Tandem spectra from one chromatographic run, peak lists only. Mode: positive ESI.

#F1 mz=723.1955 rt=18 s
[381.0798,1000]
[382.0828,141]
[383.0795,104]

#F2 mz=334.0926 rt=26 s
[98.9760,42]
[105.0331,264]
[149.0599,1000]
[150.0632,171]
[152.0693,41]
[157.0674,36]
[195.0205,34]
[237.0257,36]

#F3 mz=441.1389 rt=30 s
[107.0489,49]
[139.0391,88]
[223.0519,55]
[225.1092,61]
[241.1071,59]
[441.1376,1000]

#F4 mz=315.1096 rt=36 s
[105.0325,314]
[106.0374,44]
[137.0605,32]
[149.0591,1000]
[150.0636,115]
[163.0380,27]

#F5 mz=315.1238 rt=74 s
[95.0513,24]
[105.0343,205]
[137.0572,34]
[149.0599,1000]
[150.0637,81]
[151.0373,164]
[163.0381,40]

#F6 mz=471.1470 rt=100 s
[163.0394,52]
[469.1343,134]
[471.1479,1000]

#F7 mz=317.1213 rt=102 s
[105.0338,359]
[149.0591,1000]
[150.0637,116]
[155.0661,28]
[317.1234,79]

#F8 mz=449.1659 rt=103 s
[121.0288,1000]
[122.0360,80]
[127.0352,44]
[139.0414,344]
[163.0397,104]
[265.0724,112]
[283.0811,180]

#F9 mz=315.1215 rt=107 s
[105.0345,285]
[149.0179,29]
[149.0595,1000]
[150.0651,105]
[163.0405,33]

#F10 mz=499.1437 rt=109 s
[163.0372,118]
[269.0291,26]
[302.1237,25]
[319.1299,49]
[496.1407,28]
[499.1430,1000]

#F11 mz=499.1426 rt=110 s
[163.0379,105]
[283.1079,27]
[311.0457,23]
[499.1425,1000]

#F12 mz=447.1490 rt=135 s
[133.0482,32]
[135.0468,62]
[145.0268,36]
[163.0390,1000]
[164.0412,111]
[181.0497,21]
[238.0608,24]
[307.0827,101]
[325.0880,45]

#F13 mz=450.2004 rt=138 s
[87.0437,43]
[115.0391,84]
[121.0667,42]
[133.0482,113]
[135.0406,48]
[145.0291,79]
[163.0379,1000]
[164.0406,242]
[165.0501,32]
[179.0474,68]
[217.0858,60]
[339.0724,34]
[357.0932,78]

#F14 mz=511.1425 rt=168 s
[163.0376,92]
[209.1140,59]
[273.0706,29]
[307.1581,24]
[337.1042,27]
[349.0899,69]
[511.1428,1000]

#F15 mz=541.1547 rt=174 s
[145.0275,17]
[145.0458,12]
[163.0362,15]
[164.0407,14]
[177.0550,39]
[178.0557,12]
[255.0369,17]
[269.1315,31]
[337.1079,19]
[399.0808,20]
[541.1533,1000]

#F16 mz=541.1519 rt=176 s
[177.0535,62]
[269.1330,64]
[337.1064,68]
[541.1527,1000]

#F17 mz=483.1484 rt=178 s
[147.0439,29]
[148.0519,24]
[163.0384,123]
[177.0549,32]
[301.0749,64]
[481.1283,250]
[483.1476,1000]

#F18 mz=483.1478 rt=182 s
[147.0458,20]
[163.0375,73]
[164.0411,10]
[173.0120,11]
[191.0231,13]
[259.0610,12]
[301.0732,34]
[481.1338,68]
[483.1481,1000]

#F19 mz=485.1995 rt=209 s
[123.1161,25]
[145.0270,20]
[163.0399,15]
[164.0427,5]
[173.0136,6]
[177.0553,128]
[178.0565,15]
[305.1354,10]
[335.0981,35]
[339.0843,7]
[483.1761,5]
[485.1992,1000]

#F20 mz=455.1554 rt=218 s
[117.0320,39]
[145.0284,332]
[146.0328,26]
[147.0436,31]
[163.0406,170]
[177.0082,23]
[177.0546,1000]
[178.0575,103]
[321.1026,23]
[453.1395,81]
[453.2097,70]

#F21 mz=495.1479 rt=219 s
[135.0452,28]
[137.0866,21]
[145.0300,40]
[149.0608,33]
[158.0861,33]
[158.9941,23]
[163.0401,268]
[163.0767,21]
[164.0425,36]
[167.0628,24]
[177.0542,176]
[178.0557,34]
[191.0721,31]
[229.0861,22]
[234.9884,23]
[235.0958,28]
[307.0833,21]
[309.1693,25]
[323.1489,24]
[385.1013,22]
[421.1101,217]
[422.1205,41]
[465.1393,29]
[477.0932,21]
[477.1389,78]
[493.1694,29]
[495.1473,1000]

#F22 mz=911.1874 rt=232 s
[163.0398,38]
[177.0548,21]
[287.0552,1000]
[288.0579,159]
[289.0592,27]
[449.1078,266]
[450.1122,70]
[463.0892,253]
[464.0936,58]

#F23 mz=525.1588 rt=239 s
[121.0270,47]
[137.0231,25]
[139.0753,36]
[145.0291,63]
[147.0484,29]
[151.0393,100]
[163.0389,505]
[164.0436,77]
[167.0698,40]
[177.0554,236]
[178.0574,44]
[181.0483,53]
[193.0468,32]
[219.1024,25]
[265.0739,30]
[271.0425,26]
[271.0747,30]
[289.0492,37]
[307.0832,61]
[317.0769,24]
[321.0879,25]
[325.0937,58]
[338.1127,27]
[341.0937,46]
[349.1269,27]
[359.0894,44]
[403.0864,56]
[421.1511,49]
[439.1563,127]
[463.1536,27]
[481.1689,807]
[482.1716,252]
[483.1689,53]
[523.1732,36]
[523.2185,34]
[525.1587,1000]

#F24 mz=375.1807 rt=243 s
[107.0836,42]
[121.0638,51]
[133.0659,92]
[135.1170,54]
[149.0555,51]
[151.0740,333]
[161.0628,100]
[163.0421,78]
[164.0425,40]
[167.0685,377]
[175.0749,41]
[177.0558,64]
[177.0906,1000]
[177.1641,58]
[178.0950,166]
[193.0870,430]
[195.1023,209]
[221.1169,45]

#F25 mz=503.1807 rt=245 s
[109.0313,36]
[109.1017,56]
[119.0863,44]
[121.1005,46]
[135.1163,141]
[137.0608,185]
[137.0973,52]
[145.0286,199]
[149.0594,56]
[151.0405,39]
[151.1056,38]
[151.1467,58]
[163.0388,771]
[175.0750,87]
[175.1468,84]
[177.0545,1000]
[178.0585,130]
[187.0776,39]
[193.1594,203]
[211.1684,289]
[212.1736,36]
[221.0859,45]
[251.1084,68]
[271.0620,86]
[279.1086,34]
[291.1019,76]
[305.1367,81]
[307.0871,60]
[311.1280,54]
[321.1009,64]
[321.1322,63]
[323.1325,54]
[339.1097,68]
[417.1712,38]
[459.1825,264]
[460.1833,76]

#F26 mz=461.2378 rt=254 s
[95.0853,48]
[97.0252,29]
[99.0791,40]
[105.0195,33]
[107.0845,114]
[109.1005,23]
[111.0804,58]
[121.1020,253]
[125.0973,61]
[127.0401,94]
[133.0999,25]
[135.1155,97]
[137.1304,92]
[145.0309,33]
[145.0519,58]
[147.0416,51]
[149.1304,46]
[159.0304,34]
[163.0392,204]
[177.0567,91]
[177.1638,1000]
[178.1660,176]
[195.1422,34]
[195.1743,208]
[196.1753,33]
[213.1866,77]
[214.1890,25]
[221.0802,129]
[273.1488,31]
[275.1236,25]
[277.1416,30]
[286.0455,63]
[287.0543,559]
[288.0585,74]
[301.0706,814]
[302.0764,87]

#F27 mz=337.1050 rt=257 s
[98.9761,40]
[109.1034,59]
[117.0320,125]
[119.0862,57]
[121.0641,55]
[133.0648,40]
[135.0449,47]
[145.0283,581]
[146.0295,52]
[147.1130,39]
[149.0594,123]
[150.0542,115]
[159.1207,66]
[166.0494,100]
[173.0961,47]
[176.0361,33]
[177.0557,1000]
[178.0595,47]
[200.1043,35]
[203.1156,40]
[205.1314,34]
[218.1196,55]
[228.1015,62]
[321.0992,45]
[335.2029,36]
[337.1062,173]

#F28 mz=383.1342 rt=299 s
[117.0341,65]
[123.0797,55]
[124.0383,95]
[145.0290,442]
[145.1019,59]
[146.0345,56]
[149.0591,137]
[151.0809,59]
[162.0595,54]
[163.0396,99]
[165.0906,95]
[177.0537,1000]
[178.0570,117]
[189.1263,67]
[221.0809,299]
[259.1245,51]
[381.1884,62]

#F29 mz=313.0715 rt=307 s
[91.0518,30]
[99.0439,29]
[105.0342,250]
[117.0347,85]
[119.0840,40]
[121.0993,31]
[123.0431,149]
[131.0856,29]
[135.0426,331]
[136.0446,38]
[145.0283,201]
[147.1163,31]
[149.0224,35]
[149.0595,708]
[149.0993,32]
[150.0567,34]
[151.0713,31]
[157.1012,36]
[161.0603,38]
[163.0391,1000]
[164.0427,43]
[165.0938,36]
[183.0988,35]
[191.0353,110]
[199.1491,29]
[231.0558,30]

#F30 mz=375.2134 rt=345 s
[125.0965,44]
[133.0972,45]
[151.1125,49]
[159.1174,34]
[177.0935,45]
[191.0684,69]
[194.0926,39]
[199.1203,36]
[315.1568,1000]
[316.1612,117]
[317.1638,43]
[325.1770,62]
[329.1764,71]
[343.1895,265]
[344.1960,46]
[345.0678,64]
[347.1728,47]
[357.1175,33]
[373.1999,125]
[375.2118,173]

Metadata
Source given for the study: food metagenome
Acquired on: maXis
Sample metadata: method: C18 RP-UHPLC, positive mode, Bruker maXis Impact; food type: Lavendar; setting: food; extract: ethanol; material: lavender
Data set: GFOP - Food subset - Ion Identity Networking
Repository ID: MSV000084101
